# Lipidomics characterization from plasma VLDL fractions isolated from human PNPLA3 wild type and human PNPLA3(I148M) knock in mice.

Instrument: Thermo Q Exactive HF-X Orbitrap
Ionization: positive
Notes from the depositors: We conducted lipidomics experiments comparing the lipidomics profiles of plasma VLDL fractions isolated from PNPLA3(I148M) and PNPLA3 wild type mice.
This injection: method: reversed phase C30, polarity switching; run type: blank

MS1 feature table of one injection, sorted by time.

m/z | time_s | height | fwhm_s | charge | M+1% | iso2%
365.1924 | 801 | 8.2e4 | 5 | - | - | -
339.0515 | 802 | 9.7e4 | 9 | - | - | -
381.1494 | 802 | 7.8e4 | 7 | - | - | -
201.0083 | 802 | 6.9e4 | 8 | - | - | -
331.2091 | 803 | 1.1e5 | 7 | - | - | -
369.2613 | 803 | 8.3e4 | 8 | - | - | -
457.3501 | 803 | 7.5e4 | 9 | - | - | -
536.6132 | 804 | 1.3e5 | 8 | - | - | -
629.5034 | 804 | 1.2e5 | 70 | - | - | -
595.5233 | 804 | 1.0e5 | 26 | - | - | -
424.8967 | 804 | 9.5e4 | 15 | - | - | -
219.0858 | 804 | 9.4e4 | 18 | - | - | -
311.1444 | 804 | 7.5e4 | 5 | - | - | -
209.1648 | 805 | 1.2e5 | 99 | - | - | -
353.1932 | 806 | 1.1e5 | 30 | - | - | -
414.2697 | 806 | 9.1e4 | 16 | - | - | -
1073.3081 | 806 | 9.0e4 | 4 | - | - | -
218.1080 | 806 | 7.7e4 | 10 | - | - | -
302.2337 | 807 | 8.6e4 | 7 | - | - | -
292.0142 | 807 | 8.3e4 | 11 | - | - | -
335.9782 | 807 | 8.1e4 | 12 | - | - | -
689.5252 | 807 | 8.4e4 | 4 | - | - | -
287.1826 | 807 | 8.3e4 | 18 | - | - | -
210.0853 | 807 | 7.9e4 | 10 | - | - | -
230.1751 | 807 | 7.5e4 | 5 | - | - | -
286.2375 | 808 | 8.5e4 | 6 | - | - | -
217.1198 | 808 | 7.9e4 | 7 | - | - | -
223.0699 | 809 | 8.1e4 | 8 | - | - | -
392.2878 | 810 | 1.0e5 | 26 | - | - | -
318.3002 | 810 | 9.5e4 | 11 | - | - | -
546.2856 | 810 | 9.5e4 | 30 | - | - | -
224.8731 | 810 | 9.2e4 | 11 | - | - | -
392.3367 | 810 | 7.5e4 | 10 | - | - | -
249.1462 | 811 | 1.1e5 | 45 | - | - | -
281.2335 | 811 | 9.3e4 | 20 | - | - | -
242.1610 | 811 | 8.3e4 | 17 | - | - | -
211.1440 | 812 | 7.9e4 | 9 | - | - | -
568.5671 | 813 | 1.2e5 | 15 | - | - | -
263.1866 | 813 | 1.1e5 | 47 | - | - | -
744.6731 | 813 | 1.1e5 | 30 | - | - | -
281.1599 | 813 | 9.9e4 | 24 | - | - | -
261.2423 | 813 | 9.6e4 | 10 | - | - | -
250.1296 | 813 | 9.4e4 | 12 | - | - | -
229.1912 | 813 | 9.3e4 | 8 | - | - | -
475.4628 | 813 | 9.1e4 | 17 | - | - | -
344.0470 | 813 | 9.0e4 | 12 | - | - | -
319.2243 | 813 | 8.4e4 | 9 | - | - | -
241.0956 | 814 | 9.9e4 | 22 | - | - | -
337.1605 | 814 | 8.7e4 | 9 | - | - | -
245.1608 | 814 | 7.6e4 | 12 | - | - | -
261.1960 | 814 | 6.8e4 | 7 | - | - | -
265.0907 | 815 | 1.2e5 | 88 | - | - | -
349.2346 | 815 | 8.9e4 | 6 | - | - | -
235.1183 | 815 | 9.3e4 | 8 | - | - | -
321.1668 | 815 | 8.9e4 | 8 | - | - | -
291.2536 | 817 | 1.2e5 | 44 | - | - | -
223.0699 | 817 | 8.8e4 | 11 | - | - | -
335.2190 | 817 | 8.7e4 | 5 | - | - | -
203.1503 | 818 | 1.3e5 | 413 | - | - | -
233.1536 | 818 | 1.2e5 | 128 | - | - | -
372.2801 | 818 | 1.0e5 | 23 | - | - | -
267.1569 | 819 | 1.5e5 | 366 | - | - | -
476.3067 | 819 | 1.1e5 | 47 | - | - | -
340.3321 | 819 | 9.8e4 | 39 | - | - | -
226.0120 | 819 | 7.8e4 | 7 | - | - | -
264.1812 | 819 | 7.8e4 | 9 | - | - | -
296.1708 | 819 | 7.7e4 | 10 | - | - | -
354.2850 | 820 | 8.7e4 | 11 | - | - | -
390.2979 | 820 | 8.4e4 | 12 | - | - | -
293.1968 | 820 | 8.0e4 | 10 | - | - | -
393.3348 | 821 | 1.4e5 | 39 | - | - | -
335.2553 | 821 | 9.7e4 | 13 | - | - | -
282.1919 | 821 | 7.5e4 | 8 | - | - | -
327.2017 | 822 | 1.0e5 | 11 | - | - | -
219.1240 | 822 | 9.5e4 | 14 | - | - | -
225.1961 | 822 | 8.9e4 | 12 | - | - | -
770.6902 | 822 | 8.7e4 | 16 | - | - | -
241.1546 | 822 | 8.4e4 | 11 | - | - | -
689.6435 | 823 | 1.1e5 | 37 | - | - | -
540.4108 | 823 | 9.9e4 | 6 | - | - | -
378.3210 | 823 | 9.3e4 | 12 | - | - | -
328.2845 | 823 | 9.0e4 | 7 | - | - | -
279.1930 | 823 | 8.9e4 | 6 | - | - | -
218.1080 | 823 | 8.5e4 | 6 | - | - | -
242.0347 | 823 | 1.6e5 | 302 | - | - | -
207.1493 | 823 | 1.2e5 | 44 | - | - | -
478.4815 | 824 | 9.7e4 | 36 | - | - | -
263.1497 | 824 | 9.4e4 | 7 | - | - | -
373.1831 | 824 | 8.8e4 | 11 | - | - | -
349.2346 | 824 | 8.6e4 | 6 | - | - | -
217.1197 | 824 | 7.6e4 | 9 | - | - | -
496.3848 | 825 | 1.0e5 | 53 | - | - | -
219.0858 | 825 | 1.0e5 | 42 | - | - | -
282.1176 | 825 | 1.0e5 | 16 | - | - | -
413.3236 | 825 | 9.6e4 | 11 | - | - | -
254.1692 | 825 | 9.1e4 | 8 | - | - | -
228.1456 | 826 | 1.3e5 | 140 | - | - | -
494.4763 | 826 | 1.2e5 | 65 | - | - | -
414.2697 | 826 | 9.4e4 | 19 | - | - | -
227.2117 | 826 | 9.1e4 | 13 | - | - | -
344.0470 | 826 | 7.6e4 | 5 | - | - | -
333.2397 | 827 | 1.3e5 | 230 | - | - | -
429.3187 | 827 | 1.2e5 | 144 | - | - | -
221.1012 | 827 | 1.2e5 | 57 | - | - | -
227.1005 | 827 | 1.2e5 | 140 | - | - | -
265.1772 | 827 | 1.1e5 | 27 | - | - | -
364.3056 | 827 | 1.0e5 | 11 | - | - | -
343.0449 | 827 | 8.1e4 | 10 | - | - | -
281.2335 | 828 | 8.6e4 | 8 | - | - | -
279.1064 | 829 | 1.4e5 | 237 | - | - | -
275.2773 | 829 | 1.0e5 | 30 | - | - | -
381.1494 | 829 | 9.1e4 | 17 | - | - | -
321.2397 | 829 | 7.9e4 | 14 | - | - | -
210.0986 | 830 | 8.9e4 | 11 | - | - | -
339.0516 | 830 | 8.4e4 | 14 | - | - | -
251.2230 | 830 | 1.4e5 | 311 | - | - | -
255.1450 | 831 | 1.3e5 | 255 | - | - | -
381.3404 | 831 | 1.1e5 | 32 | - | - | -
726.4626 | 831 | 9.5e4 | 32 | - | - | -
243.0193 | 831 | 8.6e4 | 17 | - | - | -
224.8723 | 832 | 8.7e4 | 4 | - | - | -
704.5220 | 833 | 1.3e5 | 11 | - | - | -
215.1755 | 833 | 1.1e5 | 106 | - | - | -
321.2036 | 833 | 1.1e5 | 57 | - | - | -
231.1350 | 834 | 1.3e5 | 372 | - | - | -
246.1204 | 834 | 1.1e5 | 51 | - | - | -
487.3609 | 834 | 1.0e5 | 57 | - | - | -
223.0700 | 834 | 9.0e4 | 12 | - | - | -
264.1811 | 834 | 8.8e4 | 9 | - | - | -
349.2348 | 834 | 8.7e4 | 6 | - | - | -
293.2086 | 835 | 1.2e5 | 51 | - | - | -
546.2860 | 835 | 9.3e4 | 9 | - | - | -
392.2879 | 835 | 9.2e4 | 31 | - | - | -
201.1234 | 835 | 8.6e4 | 14 | - | - | -
261.2423 | 835 | 7.7e4 | 7 | - | - | -
760.5799 | 836 | 1.1e5 | 56 | - | - | -
802.7227 | 836 | 1.0e5 | 9 | - | - | -
296.2073 | 836 | 8.4e4 | 7 | - | - | -
760.6676 | 837 | 1.3e5 | 84 | - | - | -
331.2090 | 837 | 1.1e5 | 19 | - | - | -
239.0801 | 837 | 9.6e4 | 24 | - | - | -
335.2554 | 837 | 9.4e4 | 18 | - | - | -
215.1390 | 837 | 8.0e4 | 8 | - | - | -
313.2349 | 837 | 7.5e4 | 9 | - | - | -
295.2491 | 838 | 1.3e5 | 208 | - | - | -
344.0471 | 838 | 9.8e4 | 9 | - | - | -
327.2017 | 838 | 7.7e4 | 17 | - | - | -
222.1348 | 838 | 1.3e5 | 73 | - | - | -
271.1878 | 838 | 1.0e5 | 26 | - | - | -
235.1184 | 838 | 9.7e4 | 12 | - | - | -
227.1391 | 838 | 9.6e4 | 6 | - | - | -
245.1608 | 838 | 8.2e4 | 12 | - | - | -
292.0143 | 839 | 8.3e4 | 9 | - | - | -
265.1773 | 840 | 1.0e5 | 19 | - | - | -
204.1343 | 840 | 8.4e4 | 17 | - | - | -
517.2566 | 841 | 1.3e5 | 139 | - | - | -
241.0696 | 841 | 1.2e5 | 135 | - | - | -
277.2020 | 841 | 1.1e5 | 90 | - | - | -
263.1865 | 841 | 1.1e5 | 24 | - | - | -
337.1982 | 841 | 1.0e5 | 5 | - | - | -
409.1979 | 841 | 9.9e4 | 9 | - | - | -
307.1879 | 841 | 9.7e4 | 30 | - | - | -
407.3350 | 841 | 9.5e4 | 14 | - | - | -
414.2695 | 841 | 9.2e4 | 12 | - | - | -
229.1913 | 841 | 8.7e4 | 10 | - | - | -
226.0120 | 841 | 8.2e4 | 11 | - | - | -
355.2453 | 841 | 7.1e4 | 5 | - | - | -
235.1915 | 842 | 1.1e5 | 64 | - | - | -
208.1332 | 842 | 1.0e5 | 60 | - | - | -
217.1195 | 842 | 9.1e4 | 6 | - | - | -
254.1692 | 842 | 9.1e4 | 15 | - | - | -
225.1604 | 842 | 8.2e4 | 6 | - | - | -
341.1569 | 842 | 6.9e4 | 7 | - | - | -
604.5511 | 843 | 1.2e5 | 15 | - | - | -
437.1932 | 843 | 8.9e4 | 9 | - | - | -
248.0453 | 844 | 7.3e4 | 8 | - | - | -
343.2456 | 845 | 9.5e4 | 16 | - | - | -
286.2376 | 845 | 8.0e4 | 12 | - | - | -
241.0956 | 846 | 1.1e5 | 49 | - | - | -
667.6628 | 846 | 9.9e4 | 17 | - | - | -
306.0312 | 846 | 9.8e4 | 24 | - | - | -
242.1610 | 846 | 9.3e4 | 9 | - | - | -
747.5664 | 846 | 9.1e4 | 12 | - | - | -
518.5147 | 847 | 1.3e5 | 31 | - | - | -
266.1475 | 847 | 1.2e5 | 41 | - | - | -
279.1573 | 847 | 1.2e5 | 72 | - | - | -
207.1492 | 847 | 1.1e5 | 13 | - | - | -
266.1384 | 847 | 1.0e5 | 14 | - | - | -
238.1661 | 847 | 9.9e4 | 33 | - | - | -
276.1567 | 847 | 9.2e4 | 13 | - | - | -
266.2226 | 847 | 9.2e4 | 31 | - | - | -
319.2242 | 847 | 9.1e4 | 9 | - | - | -
204.1239 | 847 | 8.8e4 | 8 | - | - | -
353.2296 | 848 | 8.6e4 | 42 | - | - | -
227.2117 | 849 | 8.4e4 | 11 | - | - | -
263.1494 | 849 | 8.0e4 | 6 | - | - | -
365.1925 | 850 | 9.0e4 | 20 | - | - | -
210.0985 | 850 | 9.0e4 | 11 | - | - | -
288.2177 | 850 | 8.0e4 | 8 | - | - | -
250.1296 | 851 | 9.7e4 | 10 | - | - | -
